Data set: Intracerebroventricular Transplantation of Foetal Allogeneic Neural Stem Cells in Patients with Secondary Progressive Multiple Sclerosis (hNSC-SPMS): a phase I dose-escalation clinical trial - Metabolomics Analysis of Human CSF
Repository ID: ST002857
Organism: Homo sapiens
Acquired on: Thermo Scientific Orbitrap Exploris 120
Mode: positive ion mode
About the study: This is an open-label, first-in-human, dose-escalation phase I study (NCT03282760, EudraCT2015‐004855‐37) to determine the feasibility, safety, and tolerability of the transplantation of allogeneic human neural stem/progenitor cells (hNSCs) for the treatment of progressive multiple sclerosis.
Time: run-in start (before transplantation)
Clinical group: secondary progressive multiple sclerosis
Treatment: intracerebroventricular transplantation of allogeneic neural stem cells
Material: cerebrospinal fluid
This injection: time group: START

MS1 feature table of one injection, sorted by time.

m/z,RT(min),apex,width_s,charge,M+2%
356.0695,2.04,5.4e4,6,-,-
358.0483,2.04,5.3e4,2,-,-
275.2581,2.04,4.9e4,2,-,-
112.5195,2.04,4.8e4,4,-,-
788.1822,2.04,4.3e4,5,-,-
339.1414,2.04,4.3e4,1,-,-
798.1627,2.05,5.3e5,8,-,-
343.2956,2.05,2.9e5,1,-,-
113.0711,2.05,2.3e5,1,-,-
265.1409,2.05,1.1e5,1,-,-
583.2556,2.05,9.0e4,1,-,-
447.2930,2.05,5.6e4,1,-,-
351.2144,2.05,5.5e4,5,-,-
109.1014,2.05,4.1e4,4,-,-
628.1952,2.05,4.6e5,11,1,-
811.6695,2.05,2.8e5,13,1,-
804.2647,2.05,2.2e5,7,1,-
236.1621,2.05,2.1e5,2,-,-
785.6534,2.05,1.9e5,12,1,-
214.1801,2.05,1.7e5,2,-,-
789.6201,2.05,1.6e5,12,-,-
631.1926,2.05,8.2e4,10,-,-
271.1903,2.05,7.4e4,1,-,-
503.1078,2.05,7.1e4,8,-,-
243.1591,2.05,7.0e4,1,-,-
434.3057,2.05,6.3e4,12,-,-
807.2622,2.05,5.6e4,9,-,-
759.6385,2.05,5.6e4,11,-,-
311.2201,2.05,5.2e4,8,-,-
209.1536,2.06,5.2e5,1,-,-
294.0751,2.06,2.3e5,1,-,-
561.1282,2.06,1.1e5,15,-,-
277.2162,2.06,1.1e5,1,-,-
703.5752,2.06,8.1e4,13,-,-
293.1722,2.06,7.5e4,3,-,-
407.5663,2.06,5.1e4,9,-,-
338.3418,2.06,4.7e4,19,-,-
747.6100,2.06,4.7e4,14,-,-
521.1184,2.06,3.8e5,6,-,-
186.1308,2.06,3.3e5,9,-,-
760.5856,2.06,2.5e5,12,1,-
407.3461,2.06,2.2e5,6,-,-
397.3327,2.06,1.7e5,6,-,-
398.8423,2.06,1.2e5,4,-,-
433.1705,2.06,8.6e4,1,-,-
125.0962,2.06,8.0e4,1,-,-
234.1138,2.06,7.9e4,1,-,-
579.1743,2.06,7.7e4,1,-,-
708.1698,2.06,7.4e4,21,-,-
251.1616,2.06,6.6e4,2,-,-
144.1383,2.06,5.9e4,1,-,-
385.3329,2.06,5.9e4,6,-,-
341.3051,2.06,5.4e4,20,-,-
725.1642,2.06,5.3e4,7,-,-
349.1987,2.06,5.2e4,8,-,-
746.1914,2.06,4.6e4,8,-,-
146.0812,2.06,4.3e4,5,-,-
538.1449,2.07,7.0e5,6,1,25
375.2118,2.07,5.0e5,2,1,-
302.3054,2.07,3.9e5,1,1,-
387.2742,2.07,3.9e5,2,1,-
813.6854,2.07,3.0e5,12,-,-
443.1992,2.07,2.5e5,2,-,-
213.6004,2.07,2.4e5,2,2,-
277.1282,2.07,2.3e5,1,-,-
318.3002,2.07,1.5e5,1,-,-
389.1119,2.07,1.5e5,12,-,-
511.1868,2.07,1.3e5,1,-,-
521.1358,2.07,1.2e5,18,-,-
411.1886,2.07,1.2e5,2,-,-
185.1172,2.07,9.4e4,1,-,-
166.0863,2.07,9.1e4,2,-,-
426.1938,2.07,8.1e4,1,-,-
209.1172,2.07,7.2e4,1,-,-
385.1672,2.07,6.7e4,1,-,-
647.1621,2.07,6.4e4,1,-,-
501.1582,2.07,6.2e4,1,-,-
298.0818,2.07,5.6e4,13,-,-
569.1456,2.07,4.2e4,1,-,-
258.2791,2.07,2.5e5,1,-,-
340.0531,2.07,1.8e5,1,-,-
311.1829,2.07,1.7e5,2,-,-
235.1304,2.07,1.6e5,2,-,-
281.0512,2.07,9.3e4,3,-,-
213.1484,2.07,6.9e4,3,-,-
316.2847,2.07,6.5e4,3,-,-
230.1056,2.07,6.0e4,1,-,-
327.1415,2.07,5.1e4,1,-,-
301.0587,2.07,5.0e4,2,-,-
277.1410,2.07,5.0e4,5,-,-
206.5127,2.07,4.3e5,1,-,-
361.0363,2.07,3.5e5,1,-,-
299.0618,2.07,3.1e5,3,-,-
407.0417,2.07,1.7e5,1,-,-
256.2999,2.07,1.4e5,1,-,-
341.0513,2.07,1.2e5,1,-,-
322.0777,2.07,1.2e5,3,-,-
370.9916,2.07,9.4e4,2,-,-
429.0888,2.07,7.1e4,13,-,-
195.1379,2.07,6.0e4,5,-,-
300.0611,2.07,5.4e4,4,-,-
496.3400,2.07,5.0e4,2,-,-
460.9614,2.07,4.6e4,2,-,-
802.2486,2.07,4.5e4,4,-,-
610.1846,2.07,4.5e4,13,1,-
788.6171,2.08,3.1e5,12,-,-
99.0137,2.08,1.6e5,1,-,-
130.5217,2.08,1.5e5,12,-,-
522.1187,2.08,1.4e5,7,-,-
746.6063,2.08,1.0e5,12,-,-
199.1693,2.08,9.2e4,2,-,-
799.1603,2.08,5.0e5,8,1,24
543.1004,2.08,4.2e5,6,1,30
161.0812,2.08,3.6e5,1,-,-
406.3380,2.08,1.8e5,5,2,-
806.2621,2.08,1.3e5,7,-,-
407.8477,2.08,1.2e5,6,-,-
149.0234,2.08,1.1e5,1,-,-
523.1151,2.08,1.0e5,6,-,-
343.2858,2.08,9.5e4,5,2,-
300.2897,2.08,5.5e4,1,-,-
214.2529,2.08,4.8e4,2,-,-
291.1567,2.08,4.6e4,1,-,-
391.3327,2.08,4.5e4,5,-,-
790.2481,2.08,4.2e4,6,-,-
413.2663,2.09,4.4e5,6,1,-
83.0604,2.09,3.3e5,1,-,-
113.0711,2.09,3.2e5,1,-,-
398.3408,2.09,2.0e5,7,-,-
124.0870,2.09,1.8e5,1,-,-
384.3249,2.09,1.4e5,7,2,-
247.1665,2.09,1.3e5,11,-,-
87.0918,2.09,1.1e5,2,-,-
155.1430,2.09,6.2e4,2,-,-
390.1115,2.09,5.1e4,8,-,-
69.0447,2.09,4.2e4,3,-,-
241.2163,2.09,4.2e4,4,-,-
634.1510,2.09,2.4e5,16,-,-
392.2878,2.09,1.6e5,6,-,-
407.0661,2.09,8.4e4,2,-,-
397.8344,2.09,7.9e4,8,-,-
393.8318,2.09,7.5e4,2,-,-
399.2356,2.09,7.3e4,1,-,-
355.2775,2.09,4.8e4,7,-,-
112.5197,2.09,4.8e4,4,-,-
265.1773,2.09,4.5e4,5,-,-
186.0762,2.09,4.2e4,2,-,-
307.1517,2.09,3.9e4,2,-,-
108.0231,2.09,3.9e4,2,-,-
261.1098,2.10,5.3e5,1,1,-
195.0652,2.10,2.6e5,1,-,-
136.0216,2.10,2.6e5,1,-,-
270.3155,2.10,1.7e5,1,-,-
328.3210,2.10,1.2e5,1,-,-
249.1461,2.10,6.5e4,8,-,-
155.9936,2.10,4.0e4,2,-,-
435.2354,2.10,1.5e5,1,-,-
536.1655,2.10,1.5e5,4,1,18
163.0754,2.10,5.3e4,1,-,-
257.1735,2.10,3.9e4,2,-,-
688.1618,2.11,1.5e5,3,-,-
433.2976,2.11,7.4e4,8,-,-
374.3265,2.11,6.9e4,1,-,-
167.1067,2.11,1.0e5,1,-,-
152.0706,2.11,7.2e4,1,-,-
211.1692,2.11,7.0e4,2,-,-
298.1108,2.11,7.0e4,2,-,-
133.1013,2.11,5.4e4,1,-,-
193.1586,2.11,4.0e4,3,-,-
391.2844,2.11,6.7e5,6,-,-
616.1771,2.11,6.5e5,4,1,8
191.1641,2.11,1.1e5,1,-,-
139.1118,2.11,6.4e4,2,-,-
395.2043,2.11,4.7e4,2,-,-
692.8347,2.11,4.7e4,11,-,-
304.8943,2.12,7.6e5,1,-,-
270.9777,2.12,6.9e5,1,-,-
498.9014,2.12,5.9e5,1,-,-
218.9198,2.12,5.8e5,1,-,-
463.1308,2.12,5.7e5,2,-,-
140.0682,2.12,4.7e5,1,-,-
352.8976,2.12,4.2e5,1,-,-
372.8817,2.12,3.6e5,1,-,-
566.8889,2.12,3.1e5,1,-,-
180.9898,2.12,2.7e5,1,-,-
297.0825,2.12,2.6e5,19,-,-
440.8693,2.12,2.3e5,1,-,-
810.5995,2.12,2.1e5,1,1,-
835.6673,2.12,1.9e5,2,1,-
782.5677,2.12,1.7e5,2,1,-
284.9101,2.12,1.6e5,1,-,-
377.0233,2.12,1.5e5,1,-,-
803.1707,2.12,1.5e5,1,1,64
186.9809,2.12,1.5e5,1,-,-
208.0318,2.12,1.4e5,1,-,-
556.8601,2.12,1.4e5,3,-,-
181.9882,2.12,1.4e5,2,-,-
406.9526,2.12,1.4e5,1,-,-
354.8948,2.12,1.3e5,1,-,-
474.9402,2.12,1.2e5,2,-,-
